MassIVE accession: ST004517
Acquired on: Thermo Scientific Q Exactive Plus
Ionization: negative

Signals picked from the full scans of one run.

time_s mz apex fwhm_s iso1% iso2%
1029 298.0060 2.7e5 20 9 2
1029 99.9259 1.2e5 3 - -
1029 173.9786 1.2e5 19 - -
1029 405.0044 1.1e5 18 13 -
1029 219.9841 9.9e4 18 7 -
1029 84.0091 1.1e6 2 4 -
1029 258.9951 9.7e4 20 - -
1030 151.9966 1.4e5 7 - -
1030 152.9782 1.4e5 20 - -
1030 144.9236 7.4e5 4 - -
1030 84.9908 4.8e5 2 - -
1030 89.0245 1.0e5 20 - -
1031 84.0091 1.1e6 2 4 -
1033 144.9235 8.5e5 2 - -
1033 84.9907 4.4e5 6 - -
1034 145.0518 1.2e5 2 - -
1034 83.0251 9.6e4 4 - -
1035 84.0091 1.1e6 2 - -
1035 817.6038 1.4e5 5 46 15
1035 778.5917 1.3e5 5 - -
1035 131.0360 9.9e4 2 - -
1036 144.9235 9.4e5 5 - -
1037 661.4518 1.0e5 6 - -
1038 99.9258 1.6e5 9 - -
1038 106.0411 9.7e5 3 - -
1038 621.4374 6.7e5 6 40 8
1038 660.4484 2.7e5 6 - -
1039 100.9336 1.1e6 2 - -
1040 90.0098 1.1e5 2 - -
1040 101.9338 1.3e5 44 - -
1041 84.0091 1.0e6 7 - -
1041 116.9209 2.1e5 30 - -
1041 169.0256 2.9e5 10 - -
1042 84.9907 4.9e5 5 - -
1042 99.9258 1.7e5 13 5 -
1044 151.9966 1.6e5 5 - -
1045 84.0091 9.4e5 7 - -
1046 84.9907 7.7e5 8 - -
1046 151.9965 2.0e5 2 - -
1046 101.9809 1.2e5 6 - -
1047 84.9907 7.2e5 2 - -
1047 80.0118 1.4e5 5 3 -
1048 191.0076 8.6e5 38 6 1
1049 101.9809 1.3e5 11 - -
1049 106.0411 4.6e5 2 - -
1049 765.6588 1.5e5 8 51 13
1050 84.0091 4.9e5 5 - -
1050 812.5962 1.6e5 6 28 6
1050 773.5843 1.0e5 6 - -
1051 144.9235 7.5e5 3 - -
1051 84.9907 7.3e5 3 - -
1051 151.9965 1.9e5 2 - -
1052 811.5928 3.4e5 5 - -
1052 677.5475 3.2e5 5 46 11
1052 772.5808 2.2e5 6 - -
1052 653.5477 1.9e5 8 41 -
1054 116.9209 1.8e5 6 - -
1055 145.0521 1.4e5 2 - -
1055 131.0365 1.1e5 3 - -
1055 107.0445 9.5e4 3 - -
1056 84.9907 7.0e5 3 - -
1056 719.5474 9.8e4 5 45 10
1057 84.0091 9.1e5 5 - -
1057 116.9209 1.8e5 3 - -
1057 84.9908 6.5e5 3 - -
1058 84.0091 9.9e5 3 4 -
1058 151.9966 2.6e5 8 - -
1058 196.0366 2.1e5 6 7 -
1061 144.9235 9.5e5 9 - -
1061 131.0365 1.0e5 7 - -
1061 84.0091 8.4e5 5 - -
1061 90.0098 1.2e5 4 - -
1063 99.9259 1.7e5 12 - -
1064 89.0245 1.1e5 28 4 -
1064 84.9908 6.9e5 5 - -
1065 151.9966 2.7e5 6 - -
1066 106.0411 1.4e5 2 - -
1066 144.9235 1.1e6 10 - -
1066 84.9907 7.7e5 5 - -
1068 106.0410 3.4e5 2 - -
1069 84.0091 9.1e5 4 - -
1069 196.0365 1.8e5 6 7 -
1069 145.0520 2.8e5 2 - -
1069 131.0362 2.8e5 3 - -
1069 90.0098 2.5e5 3 - -
1069 107.0445 1.8e5 3 - -
1069 116.0255 1.8e5 2 - -
1069 83.0252 1.7e5 2 - -
1069 130.0411 1.5e5 2 - -
1069 107.0364 1.3e5 3 - -
1069 92.0255 1.2e5 2 - -
1069 110.0360 1.1e5 3 - -
1069 157.0520 1.0e5 3 - -
1071 84.0091 9.7e5 6 - -
1072 145.0519 1.0e5 2 - -
1072 131.0364 9.9e4 4 - -
1075 144.9234 1.2e6 7 - -
1075 84.9907 7.6e5 3 - -
1075 760.5802 2.1e5 6 42 12
1075 799.5923 1.8e5 7 44 14
